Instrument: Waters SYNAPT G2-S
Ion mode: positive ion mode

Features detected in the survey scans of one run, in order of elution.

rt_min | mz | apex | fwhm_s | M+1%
14.10 | 208.115 | 4.8e2 | 15 | -
14.10 | 698.614 | 4.4e2 | 43 | -
14.10 | 312.328 | 4.1e2 | 29 | -
14.10 | 706.546 | 4.1e2 | 23 | -
14.10 | 354.289 | 3.7e2 | 39 | -
14.10 | 607.380 | 3.5e2 | 46 | -
14.10 | 490.224 | 3.4e2 | 21 | -
14.10 | 552.521 | 3.3e2 | 44 | -
14.10 | 222.132 | 2.6e2 | 15 | -
14.10 | 140.989 | 2.2e2 | 17 | -
14.16 | 614.467 | 4.2e2 | 25 | -
14.16 | 241.118 | 4.2e2 | 43 | -
14.16 | 271.094 | 3.9e2 | 50 | -
14.16 | 703.528 | 2.7e2 | 19 | -
14.16 | 332.332 | 2.6e2 | 15 | -
14.16 | 731.608 | 2.4e2 | 17 | -
14.16 | 262.177 | 1.8e2 | 17 | -
14.19 | 150.081 | 4.8e2 | 58 | -
14.19 | 668.518 | 4.5e2 | 9 | -
14.19 | 135.086 | 3.8e2 | 48 | -
14.19 | 677.488 | 3.8e2 | 13 | -
14.19 | 233.074 | 3.2e2 | 46 | -
14.19 | 180.107 | 3.2e2 | 13 | -
14.19 | 123.049 | 3.0e2 | 36 | -
14.19 | 746.562 | 2.4e2 | 17 | -
14.19 | 232.152 | 2.2e2 | 15 | -
14.22 | 762.600 | 4.1e2 | 29 | -
14.22 | 693.517 | 3.7e2 | 29 | -
14.22 | 427.289 | 3.3e2 | 19 | -
14.22 | 945.243 | 2.8e2 | 26 | -
14.22 | 256.130 | 2.3e2 | 21 | -
14.22 | 593.533 | 2.1e2 | 30 | -
14.26 | 281.098 | 3.8e2 | 17 | -
14.26 | 158.091 | 3.7e2 | 14 | -
14.26 | 432.287 | 2.7e2 | 11 | -
14.26 | 721.526 | 2.5e2 | 20 | -
14.29 | 451.182 | 4.6e2 | 22 | -
14.29 | 215.099 | 4.0e2 | 22 | -
14.29 | 701.433 | 3.9e2 | 25 | -
14.29 | 684.603 | 3.7e2 | 77 | -
14.29 | 664.483 | 3.1e2 | 19 | -
14.29 | 402.363 | 3.0e2 | 22 | -
14.29 | 734.590 | 2.7e2 | 20 | -
14.29 | 195.156 | 2.3e2 | 13 | -
14.35 | 473.309 | 4.3e2 | 8 | -
14.35 | 457.302 | 3.7e2 | 65 | -
14.35 | 731.548 | 3.6e2 | 15 | -
14.35 | 96.074 | 3.5e2 | 22 | -
14.35 | 459.284 | 3.2e2 | 63 | -
14.35 | 485.316 | 3.1e2 | 18 | -
14.35 | 114.085 | 3.1e2 | 40 | -
14.35 | 1021.264 | 3.1e2 | 14 | -
14.35 | 199.146 | 2.8e2 | 25 | -
14.35 | 225.107 | 2.7e2 | 24 | -
14.38 | 214.249 | 4.6e2 | 52 | -
14.38 | 613.079 | 4.3e2 | 39 | -
14.38 | 947.243 | 3.9e2 | 16 | -
14.38 | 125.083 | 3.3e2 | 18 | -
14.38 | 247.162 | 3.2e2 | 28 | -
14.38 | 226.949 | 3.1e2 | 9 | -
14.38 | 430.397 | 3.1e2 | 20 | -
14.38 | 295.202 | 2.9e2 | 28 | -
14.38 | 787.617 | 2.3e2 | 9 | -
14.40 | 734.566 | 4.2e2 | 43 | -
14.40 | 693.549 | 4.0e2 | 18 | -
14.40 | 195.119 | 3.5e2 | 27 | -
14.40 | 599.469 | 3.4e2 | 16 | -
14.40 | 570.443 | 3.1e2 | 18 | -
14.40 | 977.841 | 3.1e2 | 5 | -
14.40 | 479.284 | 2.9e2 | 16 | -
14.40 | 1019.270 | 2.6e2 | 32 | -
14.40 | 99.048 | 2.6e2 | 18 | -
14.40 | 746.551 | 2.2e2 | 14 | -
14.40 | 733.603 | 1.9e2 | 12 | -
14.41 | 677.502 | 4.8e2 | 65 | -
14.41 | 905.766 | 4.6e2 | 24 | -
14.41 | 174.933 | 4.3e2 | 8 | -
14.41 | 200.858 | 3.4e2 | 16 | -
14.43 | 229.138 | 4.7e2 | 27 | -
14.43 | 121.069 | 4.7e2 | 18 | -
14.43 | 208.151 | 4.5e2 | 14 | -
14.43 | 285.095 | 4.1e2 | 48 | -
14.43 | 506.201 | 4.0e2 | 22 | -
14.43 | 785.307 | 4.0e2 | 18 | -
14.43 | 274.872 | 4.0e2 | 12 | -
14.43 | 637.429 | 3.0e2 | 18 | -
14.43 | 476.182 | 2.5e2 | 10 | -
14.46 | 335.128 | 4.7e2 | 39 | -
14.46 | 381.185 | 4.6e2 | 12 | -
14.46 | 273.165 | 3.7e2 | 58 | -
14.46 | 106.944 | 3.6e2 | 20 | -
14.46 | 577.222 | 3.6e2 | 52 | -
14.46 | 526.407 | 3.0e2 | 8 | -
14.46 | 119.054 | 2.9e2 | 27 | -
14.46 | 178.111 | 2.5e2 | 10 | -
14.49 | 312.327 | 4.2e2 | 16 | -
14.49 | 196.151 | 3.9e2 | 17 | -
14.49 | 627.242 | 3.3e2 | 23 | -
14.49 | 261.128 | 3.0e2 | 23 | -
14.49 | 978.835 | 2.7e2 | 16 | -
14.49 | 139.117 | 2.5e2 | 18 | -
14.49 | 191.108 | 2.4e2 | 8 | -
14.52 | 147.073 | 2.6e2 | 14 | -
14.52 | 411.319 | 2.5e2 | 10 | -
14.52 | 610.206 | 2.2e2 | 10 | -
14.58 | 166.128 | 3.0e2 | 15 | -
14.58 | 435.209 | 3.0e2 | 22 | -
14.61 | 79.989 | 4.8e2 | 8 | -
14.61 | 99.952 | 3.6e2 | 17 | -
14.68 | 92.960 | 4.3e2 | 17 | -
14.71 | 109.963 | 4.5e2 | 18 | -
14.71 | 145.030 | 3.9e2 | 13 | -
14.74 | 258.888 | 3.5e2 | 12 | -
14.81 | 187.985 | 2.2e2 | 9 | -
14.81 | 130.002 | 1.6e2 | 8 | -
14.87 | 234.927 | 1.5e2 | 13 | -
